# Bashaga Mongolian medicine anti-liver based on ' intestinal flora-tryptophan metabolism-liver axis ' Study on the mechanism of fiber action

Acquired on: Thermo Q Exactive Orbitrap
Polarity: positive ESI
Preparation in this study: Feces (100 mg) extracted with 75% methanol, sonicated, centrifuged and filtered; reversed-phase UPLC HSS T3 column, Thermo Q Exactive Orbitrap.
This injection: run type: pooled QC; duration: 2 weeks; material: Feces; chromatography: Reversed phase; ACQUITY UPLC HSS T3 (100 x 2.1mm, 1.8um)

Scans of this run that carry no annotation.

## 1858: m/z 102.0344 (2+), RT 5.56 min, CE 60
(56.0504 5)
(56.9658 100)
(58.0661 85)
(60.0454 44)
(61.0405 67)
(61.0487 13)
(67.5107 25)
(74.0610 9)
(74.0972 11)
(76.5160 18)
(79.0186 15)
(85.0290 3)
(88.0241 19)
(92.3041 8)

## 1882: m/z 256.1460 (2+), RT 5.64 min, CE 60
(56.9657 100)
(57.0709 23)
(61.4527 12)
(71.6659 12)
(95.0863 17)
(113.3292 11)
(130.4953 12)
(212.4055 15)
(224.1241 23)
(233.1304 52)
(266.8117 14)
(267.1140 15)
(351.8409 14)
(470.7852 12)

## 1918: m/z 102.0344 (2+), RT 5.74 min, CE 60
(56.0505 4)
(56.9657 100)
(58.0660 95)
(58.5055 4)
(60.0453 50)
(61.0406 73)
(61.0486 16)
(67.5108 19)
(74.0610 9)
(74.0973 13)
(76.5160 22)
(79.0186 19)
(88.0238 23)
(92.3060 6)

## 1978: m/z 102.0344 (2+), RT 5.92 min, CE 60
(56.0503 3)
(56.9657 100)
(58.0661 98)
(60.0453 62)
(61.0405 77)
(61.0487 17)
(67.5107 27)
(74.0609 9)
(74.0972 16)
(76.5160 20)
(79.0188 19)
(84.0452 3)
(88.0239 14)
(92.3047 5)

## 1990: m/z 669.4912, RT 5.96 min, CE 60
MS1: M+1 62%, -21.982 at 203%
(72.9455 10)
(114.8576 11)
(202.8524 11)
(669.4859 100)

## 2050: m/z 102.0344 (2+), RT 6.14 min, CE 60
(56.0504 7)
(56.9657 98)
(58.0661 100)
(58.5055 5)
(60.0453 65)
(61.0405 79)
(61.0487 24)
(67.5107 21)
(74.0608 14)
(74.0973 19)
(76.5159 23)
(79.0186 16)
(84.0816 3)
(88.0239 21)

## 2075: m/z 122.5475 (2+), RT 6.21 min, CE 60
(56.9657 100)
(58.5054 5)
(67.5107 28)
(70.0133 7)
(76.5159 21)
(79.0186 62)
(79.0550 4)
(88.0238 61)
(90.5266 8)
(95.0498 6)
(97.0290 4)
(99.5317 8)
(105.0703 3)
(107.0735 6)

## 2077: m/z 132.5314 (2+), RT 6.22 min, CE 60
(59.9312 10)
(88.0049 17)
(88.5065 8)
(89.0026 100)
(97.0102 14)
(98.0079 94)
(98.5087 8)
(100.5105 38)
(107.0130 10)
(109.5157 10)
(115.9644 15)
(117.9599 79)
(118.9679 26)
(135.9703 28)

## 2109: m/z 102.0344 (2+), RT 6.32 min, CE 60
(56.0504 7)
(56.9657 88)
(57.0708 3)
(58.0661 100)
(60.0453 61)
(61.0405 72)
(61.0487 15)
(67.5107 24)
(74.0609 9)
(74.0973 17)
(76.5160 23)
(79.0186 18)
(88.0239 22)
(92.3048 8)

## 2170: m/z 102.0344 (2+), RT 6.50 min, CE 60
(56.0503 6)
(56.9657 78)
(58.0661 100)
(60.0453 53)
(61.0405 72)
(61.0487 20)
(67.5107 20)
(72.0817 5)
(74.0609 7)
(74.0973 22)
(76.5159 17)
(79.0187 17)
(88.0238 23)
(99.5316 5)

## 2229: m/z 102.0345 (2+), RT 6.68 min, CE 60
(56.0505 7)
(56.9658 82)
(58.0661 100)
(60.0453 51)
(61.0406 70)
(61.0488 17)
(67.5108 22)
(72.0816 4)
(74.0608 13)
(74.0974 17)
(76.5160 18)
(79.0188 18)
(88.0239 23)
(92.3032 3)

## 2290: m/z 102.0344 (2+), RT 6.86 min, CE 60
(56.0505 5)
(56.9657 77)
(58.0661 100)
(60.0453 55)
(61.0406 67)
(61.0487 17)
(67.5108 21)
(72.0816 3)
(74.0609 11)
(74.0974 21)
(76.5161 17)
(79.0187 12)
(88.0239 19)
(92.3047 7)

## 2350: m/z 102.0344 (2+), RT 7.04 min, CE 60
(56.0504 7)
(56.9657 63)
(58.0661 100)
(60.0453 51)
(61.0405 59)
(61.0487 18)
(67.5108 18)
(74.0609 8)
(74.0973 18)
(76.5160 15)
(79.0186 13)
(84.0817 2)
(88.0239 15)
(92.3062 3)

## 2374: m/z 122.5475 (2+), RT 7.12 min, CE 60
(56.9657 100)
(58.5054 6)
(67.5108 27)
(70.0134 5)
(76.5160 19)
(79.0187 57)
(79.0550 4)
(88.0239 57)
(90.5265 9)
(95.0498 5)
(97.0290 5)
(99.5317 9)
(105.0706 4)
(107.0735 6)

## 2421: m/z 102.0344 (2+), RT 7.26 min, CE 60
(56.0504 5)
(56.9657 55)
(58.0661 100)
(59.0614 3)
(60.0453 58)
(61.0405 64)
(61.0487 19)
(67.5107 15)
(72.0816 2)
(74.0610 9)
(74.0972 19)
(76.5161 16)
(79.0187 9)
(88.0240 12)

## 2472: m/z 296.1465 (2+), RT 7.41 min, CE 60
(55.0552 100)
(57.0708 98)
(67.0550 44)
(69.0708 92)
(71.0864 24)
(79.0549 37)
(81.0706 80)
(86.0608 29)
(88.0764 46)
(95.0860 34)
(97.0653 24)
(184.0194 28)
(188.9247 26)
(330.6467 29)

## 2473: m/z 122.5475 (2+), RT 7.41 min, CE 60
(56.9658 100)
(58.5055 7)
(67.5108 26)
(70.0134 8)
(76.5160 22)
(79.0187 63)
(79.0551 6)
(88.0239 64)
(90.5265 10)
(95.0499 7)
(97.0291 6)
(99.5317 7)
(105.0705 6)
(107.0736 8)

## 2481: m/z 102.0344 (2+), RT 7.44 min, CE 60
(56.0504 5)
(56.9658 50)
(58.0661 100)
(60.0453 43)
(61.0405 45)
(61.0487 14)
(67.5108 9)
(74.0609 7)
(74.0973 18)
(76.5159 9)
(79.0186 10)
(84.0816 5)
(87.0684 2)
(88.0239 12)

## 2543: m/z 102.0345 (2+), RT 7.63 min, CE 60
(56.0504 6)
(56.9657 41)
(57.0709 3)
(58.0661 100)
(60.0453 43)
(61.0405 45)
(61.0487 16)
(67.5107 10)
(72.0817 4)
(74.0608 7)
(74.0972 18)
(76.5158 9)
(79.0186 10)
(88.0238 8)

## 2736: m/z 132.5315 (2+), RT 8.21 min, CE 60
(59.9311 9)
(88.0050 15)
(89.0026 100)
(97.0102 12)
(98.0078 98)
(98.5090 8)
(99.0064 7)
(100.5105 43)
(107.0130 10)
(109.5157 12)
(115.9645 16)
(117.9599 79)
(118.9678 28)
(135.9703 27)

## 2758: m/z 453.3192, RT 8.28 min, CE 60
(53.0746 50)
(55.0549 64)
(65.0376 55)
(67.0551 100)
(73.0291 92)
(453.3170 95)

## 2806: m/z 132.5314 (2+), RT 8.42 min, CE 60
(59.9312 8)
(88.0049 14)
(89.0026 97)
(90.0011 7)
(97.0101 15)
(97.5123 9)
(98.0079 100)
(100.5105 38)
(107.0129 9)
(109.5158 12)
(115.9645 15)
(117.9599 81)
(118.9679 27)
(135.9703 25)

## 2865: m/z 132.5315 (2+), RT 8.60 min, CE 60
(59.9312 9)
(88.0049 12)
(89.0026 89)
(97.0102 13)
(97.5124 9)
(98.0079 100)
(99.0065 7)
(100.5105 32)
(107.0130 10)
(109.5158 14)
(115.9645 13)
(117.9599 75)
(118.9679 25)
(135.9703 22)

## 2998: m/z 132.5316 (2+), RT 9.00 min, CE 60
(59.9312 8)
(88.0050 14)
(89.0027 100)
(97.0102 13)
(97.5123 7)
(98.0079 99)
(98.5088 9)
(100.5106 38)
(107.0130 8)
(109.5157 12)
(115.9645 14)
(117.9600 71)
(118.9679 21)
(135.9703 24)

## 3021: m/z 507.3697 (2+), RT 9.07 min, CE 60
(71.0867 4)
(73.0293 31)
(85.1021 5)
(87.0448 9)
(87.4590 4)
(89.0605 100)
(92.3056 20)
(130.0859 4)
(133.0858 40)
(160.2146 4)
(177.1129 9)
(431.4566 5)
(720.0458 4)
(910.7245 5)

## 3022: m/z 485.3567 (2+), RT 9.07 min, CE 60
(71.0501 3)
(71.0864 19)
(73.0293 32)
(73.0656 3)
(85.0294 4)
(85.1020 10)
(87.0446 16)
(89.0604 100)
(92.3033 10)
(92.3087 3)
(102.0683 4)
(133.0863 40)
(177.1127 11)
(262.0382 2)

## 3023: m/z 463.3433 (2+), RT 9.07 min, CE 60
(67.0552 4)
(71.0864 17)
(73.0294 32)
(73.0656 3)
(85.1019 12)
(87.0448 10)
(89.0604 100)
(92.3030 4)
(102.0677 3)
(117.0914 3)
(124.0810 2)
(131.0858 2)
(133.0863 40)
(177.1124 13)

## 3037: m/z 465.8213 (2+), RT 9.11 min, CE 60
(69.0707 12)
(71.0865 9)
(85.1018 11)
(89.0605 100)
(92.3030 17)
(95.0861 10)
(118.0656 10)
(133.0865 11)
(525.2883 14)
(569.3177 14)
(613.3391 16)
(657.3643 16)
(701.3951 10)
(737.5010 10)

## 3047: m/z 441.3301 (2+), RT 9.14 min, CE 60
(67.0552 7)
(69.0709 7)
(71.0864 12)
(73.0293 15)
(81.0707 9)
(87.0448 6)
(89.0604 41)
(95.0860 10)
(98.9848 100)
(105.0703 5)
(109.1016 5)
(133.0864 21)
(155.0106 44)
(173.0210 5)

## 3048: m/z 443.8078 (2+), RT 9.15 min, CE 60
(67.0552 16)
(69.0707 28)
(71.0864 31)
(81.0706 33)
(83.0497 15)
(89.0604 100)
(92.3073 16)
(95.0863 17)
(98.9848 67)
(133.0861 29)
(165.0915 16)
(525.2874 16)
(569.3148 37)
(613.3395 28)

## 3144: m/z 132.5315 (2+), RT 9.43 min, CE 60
(59.9312 9)
(88.0050 13)
(88.5066 7)
(89.0027 100)
(90.0014 8)
(97.0102 14)
(98.0079 93)
(100.5106 35)
(107.0130 9)
(109.5157 11)
(115.9645 14)
(117.9600 74)
(118.9679 25)
(135.9703 23)

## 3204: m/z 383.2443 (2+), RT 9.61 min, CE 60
(55.0551 32)
(67.0551 100)
(69.0707 19)
(79.0550 36)
(81.0707 79)
(91.0549 21)
(93.0707 21)
(95.0863 42)
(109.1014 18)
(116.9850 24)
(131.0004 38)
(140.9848 36)
(143.0005 26)
(157.0152 21)

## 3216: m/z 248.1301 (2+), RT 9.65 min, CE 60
(59.9309 60)
(67.0551 100)
(69.0707 51)
(74.9544 53)
(79.0553 56)
(81.0705 83)
(92.3076 88)
(94.9976 52)
(95.0861 86)
(98.0971 52)
(124.0876 53)
(152.3612 51)
(154.0151 51)
(456.8599 52)

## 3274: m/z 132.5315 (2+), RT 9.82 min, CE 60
(59.9312 8)
(88.0050 15)
(89.0026 100)
(97.0102 13)
(97.5123 7)
(98.0079 94)
(98.5087 7)
(100.5105 34)
(107.0130 9)
(109.5158 13)
(115.9645 14)
(117.9600 77)
(118.9679 25)
(135.9702 22)

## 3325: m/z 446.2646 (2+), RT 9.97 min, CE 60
(87.0448 53)
(91.0580 21)
(105.0703 13)
(118.0658 20)
(130.0650 14)
(132.0807 11)
(146.0966 100)
(158.0969 11)
(172.1126 14)
(180.1281 62)
(180.6295 15)
(204.1395 21)
(232.1512 17)
(319.2178 33)

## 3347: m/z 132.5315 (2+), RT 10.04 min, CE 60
(59.9311 9)
(88.0049 13)
(89.0026 87)
(97.0102 15)
(98.0078 100)
(98.5087 8)
(99.0064 8)
(100.5105 29)
(107.0130 9)
(109.5158 11)
(115.9645 14)
(117.9599 75)
(118.9678 26)
(135.9703 24)

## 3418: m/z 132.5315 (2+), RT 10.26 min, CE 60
(59.9312 8)
(88.0049 11)
(88.5067 7)
(89.0026 86)
(97.0101 14)
(98.0079 100)
(98.5089 7)
(100.5105 27)
(107.0130 10)
(109.5157 10)
(115.9645 13)
(117.9599 70)
(118.9679 25)
(135.9703 22)

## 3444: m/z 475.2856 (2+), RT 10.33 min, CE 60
(87.0448 46)
(91.0549 12)
(118.0655 17)
(131.0730 11)
(132.0807 11)
(146.0966 100)
(158.0969 13)
(173.1195 11)
(180.1280 62)
(180.6295 14)
(204.1382 20)
(232.1520 18)
(319.2174 31)
(423.2653 11)

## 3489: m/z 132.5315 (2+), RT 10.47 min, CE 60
(59.9312 8)
(88.0049 13)
(89.0027 86)
(97.0102 15)
(98.0079 100)
(98.5089 7)
(99.0065 7)
(100.5106 30)
(107.0132 11)
(109.5158 11)
(115.9645 14)
(117.9599 72)
(118.9679 24)
(135.9703 22)

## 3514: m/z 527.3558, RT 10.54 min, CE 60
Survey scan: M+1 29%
(57.0708 4)
(59.0501 6)
(71.0867 3)
(73.0291 8)
(87.0449 6)
(89.0602 6)
(91.0549 4)
(118.9585 3)
(158.9371 4)
(197.8858 4)
(212.9079 4)
(332.9360 4)
(527.3561 100)

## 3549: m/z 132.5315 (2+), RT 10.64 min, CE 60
(59.9311 8)
(88.0050 13)
(89.0026 82)
(97.0102 17)
(97.5122 8)
(98.0079 100)
(99.0064 7)
(100.5105 29)
(107.0131 13)
(109.5158 14)
(115.9645 15)
(117.9600 75)
(118.9678 26)
(135.9704 22)

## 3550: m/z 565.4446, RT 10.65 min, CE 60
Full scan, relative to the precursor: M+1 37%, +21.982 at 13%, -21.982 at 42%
(195.1947 4)
(293.2092 26)
(295.2245 19)
(565.4456 100)

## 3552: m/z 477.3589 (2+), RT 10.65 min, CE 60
(71.0864 18)
(73.0292 29)
(73.0657 3)
(80.0553 5)
(85.1020 10)
(87.0449 12)
(89.0604 100)
(92.3021 3)
(92.3069 4)
(102.0681 8)
(124.0812 3)
(133.0862 37)
(134.0894 3)
(177.1123 12)

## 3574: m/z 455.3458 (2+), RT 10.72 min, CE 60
(71.0863 19)
(73.0293 34)
(73.0656 4)
(80.0552 5)
(81.0707 4)
(85.1018 15)
(87.0448 14)
(89.0604 100)
(92.3021 13)
(92.3084 5)
(102.0682 9)
(117.0924 3)
(133.0860 37)
(177.1128 12)

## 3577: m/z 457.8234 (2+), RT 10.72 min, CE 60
(69.0706 12)
(71.0864 34)
(81.0705 24)
(85.1020 12)
(89.0604 100)
(92.3068 11)
(95.0863 10)
(133.0862 20)
(481.2590 11)
(525.2897 23)
(569.3140 32)
(613.3387 26)
(657.3633 10)
(701.3933 11)

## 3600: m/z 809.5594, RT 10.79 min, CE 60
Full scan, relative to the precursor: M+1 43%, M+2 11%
(59.0500 3)
(67.0260 2)
(89.0604 3)
(125.0880 3)
(189.7882 2)
(809.5593 100)

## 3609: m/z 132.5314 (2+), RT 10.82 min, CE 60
(88.0050 12)
(89.0026 90)
(97.0102 14)
(97.5123 8)
(98.0079 100)
(98.5092 7)
(99.0066 8)
(100.5106 38)
(107.0131 13)
(109.5157 11)
(115.9645 16)
(117.9600 72)
(118.9680 23)
(135.9703 24)

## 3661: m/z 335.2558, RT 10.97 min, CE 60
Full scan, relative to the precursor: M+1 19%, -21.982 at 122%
(110.0876 4)
(165.0268 5)
(335.2549 100)

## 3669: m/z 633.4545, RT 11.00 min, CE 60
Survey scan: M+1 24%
(50.9521 2)
(55.0549 2)
(295.8060 2)
(633.4540 100)

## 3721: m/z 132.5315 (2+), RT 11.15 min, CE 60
(88.0050 12)
(89.0026 100)
(90.0012 7)
(97.0102 14)
(97.5121 7)
(98.0079 93)
(98.5087 7)
(100.5105 38)
(107.0129 7)
(109.5157 13)
(115.9645 15)
(117.9599 72)
(118.9679 25)
(135.9703 23)

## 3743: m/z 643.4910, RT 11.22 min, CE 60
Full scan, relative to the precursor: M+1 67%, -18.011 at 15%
(59.0500 3)
(81.0704 3)
(163.0796 2)
(249.8546 2)
(408.4260 3)
(417.0901 3)
(444.3839 3)
(643.4921 100)

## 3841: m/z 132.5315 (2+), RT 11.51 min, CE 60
(59.9312 8)
(88.0049 14)
(88.5072 9)
(89.0027 100)
(89.5037 8)
(97.0102 15)
(98.0079 93)
(100.5106 39)
(107.0131 11)
(109.5158 17)
(115.9645 13)
(117.9600 78)
(118.9678 26)
(135.9704 25)

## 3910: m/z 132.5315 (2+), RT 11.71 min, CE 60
(88.0049 15)
(88.5075 7)
(89.0026 100)
(97.0103 13)
(97.5123 8)
(98.0078 100)
(98.5089 6)
(100.5105 37)
(107.0132 10)
(109.5157 14)
(115.9646 15)
(117.9599 72)
(118.9678 22)
(135.9702 22)

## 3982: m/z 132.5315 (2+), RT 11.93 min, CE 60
(59.9311 9)
(88.0049 14)
(88.5074 8)
(89.0026 100)
(97.0101 17)
(97.5123 8)
(98.0078 100)
(100.5105 33)
(107.0129 10)
(109.5157 12)
(115.9646 15)
(117.9599 72)
(118.9678 26)
(135.9703 22)

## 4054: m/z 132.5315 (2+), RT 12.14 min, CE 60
(59.9312 7)
(88.0049 11)
(89.0026 87)
(90.0014 7)
(97.0101 16)
(97.5123 8)
(98.0078 100)
(100.5105 32)
(107.0130 15)
(109.5157 15)
(115.9645 14)
(117.9599 72)
(118.9680 20)
(135.9703 22)

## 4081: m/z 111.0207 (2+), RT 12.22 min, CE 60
(63.3016 18)
(69.6101 23)
(77.7504 17)
(78.4836 19)
(79.6999 20)
(88.0051 88)
(88.5035 31)
(97.0100 82)
(113.0744 19)
(115.9645 100)
(116.9723 33)

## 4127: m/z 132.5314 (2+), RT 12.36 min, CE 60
(88.0049 14)
(89.0027 100)
(97.0102 17)
(97.5123 8)
(98.0079 100)
(98.5087 9)
(99.0066 9)
(100.5106 38)
(107.0131 17)
(109.5157 17)
(115.9646 17)
(117.9600 81)
(118.9678 25)
(135.9704 27)

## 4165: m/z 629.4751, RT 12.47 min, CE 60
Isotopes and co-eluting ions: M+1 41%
(55.0552 5)
(57.0708 8)
(59.0503 4)
(105.0700 5)
(115.8478 5)
(119.0386 4)
(119.0862 5)
(266.9872 5)
(371.8884 6)
(611.4659 12)
(629.4763 100)

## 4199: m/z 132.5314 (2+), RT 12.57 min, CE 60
(59.9312 7)
(88.0049 12)
(89.0026 69)
(97.0102 16)
(97.5121 8)
(98.0079 100)
(99.0066 7)
(100.5106 29)
(107.0130 10)
(109.5158 11)
(115.9646 13)
(117.9600 63)
(118.9678 20)
(135.9704 18)

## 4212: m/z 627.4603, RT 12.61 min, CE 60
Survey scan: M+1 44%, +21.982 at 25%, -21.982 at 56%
(50.7956 7)
(92.3033 28)
(144.4668 7)
(349.2375 9)
(397.6515 7)
(627.4564 100)
